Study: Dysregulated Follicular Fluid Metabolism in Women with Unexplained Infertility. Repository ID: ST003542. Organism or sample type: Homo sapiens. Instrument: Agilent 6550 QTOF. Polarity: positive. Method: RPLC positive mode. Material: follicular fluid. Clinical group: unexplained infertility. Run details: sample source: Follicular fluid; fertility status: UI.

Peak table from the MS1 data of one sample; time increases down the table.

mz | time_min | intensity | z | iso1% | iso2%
310.3055 | 20.69 | 3.1e2 | - | - | -
161.0542 | 20.71 | 7.8e2 | - | - | -
267.0783 | 20.71 | 4.6e2 | - | - | -
214.0478 | 20.71 | 4.2e2 | - | - | -
622.0210 | 20.71 | 3.7e2 | - | - | -
476.6143 | 20.71 | 2.7e2 | - | - | -
345.0200 | 20.75 | 5.4e2 | - | - | -
229.0641 | 20.76 | 6.1e2 | - | - | -
120.0998 | 20.76 | 4.9e2 | - | - | -
434.8529 | 20.76 | 4.3e2 | - | - | -
334.9450 | 20.76 | 4.3e2 | - | - | -
521.5042 | 20.76 | 2.7e2 | - | - | -
213.0132 | 20.78 | 6.3e2 | - | - | -
229.0083 | 20.78 | 4.6e2 | - | - | -
484.6285 | 20.78 | 4.3e2 | - | - | -
138.9605 | 20.78 | 3.9e2 | - | - | -
144.9954 | 20.83 | 1.0e3 | - | - | -
165.0617 | 20.83 | 5.5e2 | - | - | -
219.1123 | 20.83 | 4.9e2 | - | - | -
189.0636 | 20.83 | 4.7e2 | - | - | -
133.0617 | 20.83 | 4.4e2 | - | - | -
221.0210 | 20.83 | 2.8e2 | - | - | -
392.9475 | 20.88 | 5.6e2 | - | - | -
197.1128 | 20.88 | 4.9e2 | - | - | -
269.0596 | 20.88 | 2.8e2 | - | - | -
120.0497 | 20.90 | 1.2e3 | - | - | -
193.0476 | 20.90 | 6.9e2 | - | - | -
155.0680 | 20.90 | 5.2e2 | - | - | -
188.0861 | 20.90 | 5.0e2 | - | - | -
219.0186 | 20.90 | 3.9e2 | - | - | -
128.1413 | 20.90 | 3.7e2 | - | - | -
136.0187 | 20.90 | 3.4e2 | - | - | -
128.9595 | 20.90 | 3.3e2 | - | - | -
245.9176 | 20.90 | 2.9e2 | - | - | -
153.0686 | 20.94 | 8.7e2 | - | - | -
156.0094 | 20.94 | 8.0e2 | - | - | -
171.0570 | 20.94 | 6.2e2 | - | - | -
131.1599 | 20.94 | 5.7e2 | - | - | -
147.9801 | 20.94 | 5.0e2 | - | - | -
173.1268 | 20.94 | 4.8e2 | - | - | -
